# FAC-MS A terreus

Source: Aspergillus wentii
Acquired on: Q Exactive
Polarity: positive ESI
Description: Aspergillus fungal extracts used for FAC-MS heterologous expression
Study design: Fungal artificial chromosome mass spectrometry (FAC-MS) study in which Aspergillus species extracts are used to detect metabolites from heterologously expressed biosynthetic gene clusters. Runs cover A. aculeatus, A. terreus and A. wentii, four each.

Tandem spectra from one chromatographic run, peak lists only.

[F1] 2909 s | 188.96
MAJOR: 106.9047; 147.9308; 149.0231. MINOR: 188.9573.

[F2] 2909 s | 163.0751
MAJOR: 57.0706; 82.0142; 89.0600; 100.0245; 105.0336; 123.0402; 163.0749. MINOR: 83.0860; 106.0369; 107.0704; 118.0349; 145.0644.

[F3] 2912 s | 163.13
MAJOR: 57.0706; 82.0142; 89.0601; 100.0246; 105.0337; 123.0403. MINOR: 83.0860; 106.0369; 107.0705; 118.0349; 119.0541; 145.0645.

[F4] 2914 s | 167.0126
MAJOR: 84.9601; 102.9704; 125.9861. MINOR: 84.0117; 93.9844; 102.0221; 102.9895; 107.0857; 111.0206; 120.9807; 124.0868; 143.9965.

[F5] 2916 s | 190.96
MAJOR: 108.9042; 110.0087; 128.0190; 149.0230; 149.9303. MINOR: 59.0498; 100.0245; 150.0262; 151.0347; 167.9409; 190.9568.

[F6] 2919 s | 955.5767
MAJOR: 184.0728; 337.2722; 338.2755. MINOR: 81.0704; 95.0858; 155.0103; 263.2361; 306.2781; 319.2633.

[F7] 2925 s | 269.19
MAJOR: 199.1114; 213.1270; 269.1893. MINOR: 98.9757; 116.9860; 157.0645; 171.0801; 185.0958; 196.0930; 200.1146; 215.1427; 227.1426; 228.2318; 241.1583; 251.1789.

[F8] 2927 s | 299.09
MAJOR: 199.1113; 213.1270; 269.1893; 270.1927; 299.0909. MINOR: 95.0858; 109.1012; 121.1012; 133.1009; 183.1164; 189.0906; 197.1321; 200.1146; 227.1425; 240.0989; 253.1944; 271.2050; 281.1893.

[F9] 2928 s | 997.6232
MAJOR: 104.1071; 184.0729; 502.3281; 520.3383. MINOR: 86.0968.

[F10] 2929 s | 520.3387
MAJOR: 86.0969; 104.1072; 184.0730. MINOR: 60.0815; 185.0764.

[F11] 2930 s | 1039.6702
MAJOR: 104.1072; 184.0730; 502.3282; 520.3386. MINOR: 86.0968; 185.0763; 521.3419.

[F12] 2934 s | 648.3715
MAJOR: 104.1072; 184.0730; 648.3713. MINOR: 80.0201; 80.0223; 81.0703; 86.0967; 91.0547; 95.0857; 109.1013; 113.9734; 148.8634; 261.0445; 287.0867; 291.7745; 356.1424; 455.8989; 601.5796.

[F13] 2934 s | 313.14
MAJOR: 91.0545; 149.0230. MINOR: 81.0703; 92.0578; 104.1071; 150.0262; 150.0492; 280.0786.

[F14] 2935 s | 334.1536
MAJOR: 109.0650; 209.0705; 290.1169; 291.1203. MINOR: 165.0907; 207.1013; 275.0934.

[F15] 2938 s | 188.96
MAJOR: 106.9046; 147.9306; 149.0229. MINOR: 188.9572.

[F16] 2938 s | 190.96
MAJOR: 108.9044; 110.0089; 128.0191; 149.0231; 149.9305. MINOR: 59.0499; 150.0264; 190.9570.

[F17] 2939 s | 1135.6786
MAJOR: 104.1072; 184.0729; 502.3282; 520.3383. MINOR: 86.0968; 124.9997; 521.3417.

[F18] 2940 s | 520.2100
MAJOR: 86.0968; 104.1072; 184.0730. MINOR: 60.0815; 124.9997.

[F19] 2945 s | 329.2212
MAJOR: 199.1112; 269.1891; 270.1925. MINOR: 98.9844; 213.1268; 227.1425.

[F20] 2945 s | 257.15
MAJOR: 187.0750; 188.0783; 257.1530. MINOR: 83.0860; 95.0858; 201.0907.

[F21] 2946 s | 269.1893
MAJOR: 199.1113; 213.1269; 269.1892. MINOR: 83.0859; 145.0645; 157.0645; 171.0800; 185.0957; 187.0874; 196.0927; 200.1146; 214.1316; 215.1429; 227.1425; 228.1479; 228.2318; 241.1582.

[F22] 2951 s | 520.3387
MAJOR: 86.0968; 104.1071; 184.0729. MINOR: 185.0763.

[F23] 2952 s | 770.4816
MAJOR: 299.1998; 300.2032; 359.2202. MINOR: 281.1892; 360.2234; 393.2601; 395.2397.

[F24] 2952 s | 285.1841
MAJOR: 173.0593; 215.1062; 216.1095; 229.1218; 257.1893; 267.2100; 285.1841. MINOR: 95.0858; 187.0750; 187.1114; 197.0957; 197.1319; 211.1476; 225.1633; 243.1375; 243.1737; 267.1737; 268.2133.

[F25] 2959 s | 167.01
MAJOR: 84.9601; 102.9705; 125.9861. MINOR: 84.0117; 93.9844; 102.0221; 102.9896; 107.0857; 111.0206; 120.9808; 121.1010; 124.0868.

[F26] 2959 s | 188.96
MAJOR: 106.9047; 147.9307; 149.0230.

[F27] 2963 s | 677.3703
MAJOR: 184.0730; 399.2131; 515.3176; 677.3698. MINOR: 81.0704; 86.0968; 185.0763; 269.1898; 299.2000; 400.2167; 516.3214.

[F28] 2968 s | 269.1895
MAJOR: 199.1113; 213.1268; 227.1424; 269.1892. MINOR: 157.0645; 171.0800; 185.0957; 190.0641; 195.1377; 196.0928; 198.0983; 199.0693; 200.1146; 214.1295; 215.1425; 228.1472; 228.2316; 241.1581.

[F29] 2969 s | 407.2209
MAJOR: 69.0705; 79.0546; 81.0703; 91.0546; 93.0702; 95.0858; 105.0700; 107.0492; 107.0856; 109.1012; 131.0491; 133.0646; 133.1009; 135.0803; 171.1163; 225.1633; 227.1788; 269.1892.

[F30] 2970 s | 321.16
MAJOR: 173.0958; 215.1427; 243.1739; 244.1772. MINOR: 105.0701; 119.0856; 174.0991; 187.1115; 233.0723; 243.2095; 285.2205; 303.1505; 303.2312.

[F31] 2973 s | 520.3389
MAJOR: 86.0968; 104.1071; 184.0729. MINOR: 185.0763.

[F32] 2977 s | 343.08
MAJOR: 311.0541; 312.0574. MINOR: 81.0703; 95.0858; 240.2316; 327.0770.

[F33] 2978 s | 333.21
MAJOR: 149.0594; 150.0627; 253.1581; 268.1815. MINOR: 105.0337; 215.1062; 269.1848; 285.1015; 317.1275.

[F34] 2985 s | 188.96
MAJOR: 106.9047; 147.9308; 149.0230.

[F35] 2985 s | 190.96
MAJOR: 108.9043; 110.0088; 128.0191; 149.0231; 149.9305; 150.0263. MINOR: 59.0498.

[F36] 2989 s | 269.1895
MAJOR: 199.1113; 213.1269; 269.1892. MINOR: 83.0859; 145.0645; 157.0645; 171.0800; 185.0957; 189.1270; 200.1146; 214.1309; 215.1426; 227.1425; 228.1478; 228.2317; 241.1581.

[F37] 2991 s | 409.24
MAJOR: 79.0547; 81.0704; 93.0702; 95.0858; 105.0701; 107.0494; 107.0857; 133.0647; 159.1166; 171.1166; 183.1165; 197.1321; 211.1477; 223.1478; 237.1634; 267.1737; 285.1842; 286.1874.

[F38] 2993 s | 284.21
MAJOR: 215.1063; 229.1219. MINOR: 95.0859; 111.0806; 147.0802; 163.0750; 171.1166; 173.0595; 187.0750; 209.1321; 213.1271; 225.1635; 227.1425; 243.1376; 257.1896; 265.1945; 267.1738; 284.2093.

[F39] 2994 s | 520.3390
MAJOR: 86.0969; 104.1073; 184.0731. MINOR: 124.9999; 185.0766.

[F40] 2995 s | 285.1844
MAJOR: 215.1063; 216.1096; 229.1219; 285.1844. MINOR: 163.0750; 173.0595; 181.0858; 187.0751; 197.0957; 243.1377; 257.1896; 267.1738.

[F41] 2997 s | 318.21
MAJOR: 81.0704; 95.0859; 215.1064; 216.1097; 285.1844. MINOR: 67.0549; 69.0705; 71.0862; 83.0860; 97.1015; 109.1014; 123.1169; 133.1011; 173.0596; 229.1220; 243.1377; 286.1878; 318.2115.

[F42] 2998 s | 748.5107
MAJOR: 184.0730; 313.2728; 314.2763. MINOR: 62.0607; 95.0858; 155.0100; 282.2783.

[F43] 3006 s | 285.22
MAJOR: 163.0749; 215.1061; 216.1094; 229.1217; 267.1735; 267.2099. MINOR: 93.0701; 95.0858; 107.0856; 173.0592; 181.0854; 197.1319; 211.1475; 225.1632; 243.1372; 243.1738; 257.1892; 285.2197.

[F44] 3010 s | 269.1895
MAJOR: 199.1114; 213.1269; 269.1893. MINOR: 83.0860; 95.0858; 145.0645; 157.0645; 171.0801; 185.0958; 189.1269; 200.1147; 214.1315; 215.1427; 227.1426; 228.2318; 241.1583; 253.1581; 254.1615.

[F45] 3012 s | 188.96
MAJOR: 106.9047; 147.9308; 149.0230.

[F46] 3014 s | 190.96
MAJOR: 108.9042; 149.0230; 149.9303. MINOR: 59.0498; 110.0087; 128.0190; 150.0262; 190.9566.

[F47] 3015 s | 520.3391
MAJOR: 86.0968; 104.1072; 184.0730. MINOR: 185.0763.

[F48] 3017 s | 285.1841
MAJOR: 215.1062; 229.1218; 243.1374; 257.1894; 267.1737; 267.2100; 285.1842. MINOR: 95.0858; 173.0593; 197.0956; 197.1321; 211.1114; 211.1476; 216.1094; 225.1270; 225.1633; 230.1250; 243.1739.

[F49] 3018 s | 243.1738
MAJOR: 173.0957; 174.0990; 200.2004; 201.2038; 243.1736. MINOR: 95.0858; 187.1112; 202.2068.

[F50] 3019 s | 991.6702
MAJOR: 104.1071; 184.0729; 478.3286; 496.3389. MINOR: 86.0968; 105.1104; 185.0764; 313.2722; 497.3428.

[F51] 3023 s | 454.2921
MAJOR: 155.0099; 313.2726; 314.2760. MINOR: 62.0607; 69.0704; 81.0703; 83.0859; 95.0857; 98.9844; 109.1012; 252.1220; 282.2782; 339.2885.

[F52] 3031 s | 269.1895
MAJOR: 199.1113; 213.1268; 269.1892. MINOR: 81.0703; 83.0860; 95.0858; 145.0645; 157.0644; 171.0800; 185.0956; 189.1268; 200.1145; 214.1307; 215.1429; 227.1425; 228.1464; 228.2316; 241.1580.

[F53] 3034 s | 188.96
MAJOR: 106.9046; 147.9307; 149.0230. MINOR: 188.9572.

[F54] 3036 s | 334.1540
MAJOR: 134.0598; 209.0704; 285.1014; 286.1089; 290.1167; 300.1012; 302.1041; 317.1274; 318.1308. MINOR: 95.0858; 165.0906; 184.0752; 193.0855; 243.1738; 274.1091; 287.1131; 303.1075; 315.1116.

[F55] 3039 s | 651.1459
MAJOR: 184.0729; 283.0594; 337.0668; 338.0702. MINOR: 81.0703; 86.0968; 284.0625; 285.0646; 317.1277.

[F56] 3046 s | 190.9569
MAJOR: 108.9043; 149.0230; 149.9304. MINOR: 59.0498; 110.0088; 128.0191; 150.0263; 190.9568.

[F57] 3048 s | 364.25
MAJOR: 161.0958; 269.1894; 287.1999; 288.2033. MINOR: 95.0859; 139.1115; 143.0853; 149.0959; 153.1271; 159.1165; 163.1114; 227.1791; 241.1946; 251.1789.

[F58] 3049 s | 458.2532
MAJOR: 208.0601; 254.0654. MINOR: 70.0658; 81.0704; 116.0707; 158.0809; 209.0636; 398.3259.

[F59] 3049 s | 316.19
MAJOR: 283.0596; 284.0628; 285.0651. MINOR: 215.1063.

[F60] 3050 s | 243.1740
MAJOR: 173.0958; 174.0991; 201.2039; 243.1738. MINOR: 187.1115; 200.2006.

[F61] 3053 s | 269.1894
MAJOR: 199.1113; 213.1269; 269.1893. MINOR: 81.0703; 83.0860; 95.0858; 109.1013; 155.1063; 157.0645; 171.0801; 185.0958; 198.0911; 200.1147; 214.1315; 215.1426; 227.1425; 228.2317; 241.1582.

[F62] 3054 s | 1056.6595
MAJOR: 575.3763; 646.4128; 647.4159.

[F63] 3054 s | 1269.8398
MAJOR: 575.3763; 646.4132; 647.4164. MINOR: 184.0730.

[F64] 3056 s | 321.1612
MAJOR: 173.0957; 215.1426; 243.1737; 244.1771. MINOR: 174.0990; 187.1114; 233.0722; 303.1503.

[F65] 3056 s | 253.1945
MAJOR: 183.1165; 184.1197; 197.1321; 253.1945. MINOR: 169.1009; 208.0600.

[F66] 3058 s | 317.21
MAJOR: 215.1061; 216.1094; 285.1841. MINOR: 173.0593; 173.1321; 205.1219; 229.1217; 243.1374; 284.0627; 285.0650; 286.1876; 299.1998.

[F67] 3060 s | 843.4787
MAJOR: 184.0730; 389.2441; 397.2137; 415.2244; 416.2274; 433.2347; 434.2380. MINOR: 371.2332.

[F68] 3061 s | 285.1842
MAJOR: 215.1062; 216.1095; 229.1218; 285.1842. MINOR: 173.0594; 197.0956; 243.1373; 257.1895; 267.1736; 267.2101.

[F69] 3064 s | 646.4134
MAJOR: 184.0729; 458.3343; 504.3396; 529.3708; 575.3763; 576.3805; 646.4131. MINOR: 81.0703; 95.0859; 345.2505; 391.2564; 459.3376; 530.3757; 557.3654.

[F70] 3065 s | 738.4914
MAJOR: 283.2050; 343.2254; 344.2289. MINOR: 81.0703; 95.0858; 109.1013; 189.1270; 255.2100; 265.1943; 284.2084.

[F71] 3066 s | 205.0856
MAJOR: 149.0229. MINOR: 57.0706; 87.0444; 95.0857; 121.1010; 134.1045; 150.0260; 159.1164; 163.0747; 187.1475.

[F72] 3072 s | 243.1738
MAJOR: 173.0958; 243.1738. MINOR: 95.0858; 105.0700; 174.0990; 187.1114; 201.2039; 225.1633.

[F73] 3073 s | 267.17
MAJOR: 98.9843; 197.0955; 267.1734.

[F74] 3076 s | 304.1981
MAJOR: 217.1217; 218.1250; 255.1735; 256.1769; 270.1970; 271.2003; 286.1915. MINOR: 161.0592; 197.1320; 202.1349; 215.1061; 228.1505; 229.1217; 230.1298; 243.1373; 272.2036; 285.1841; 287.1954.
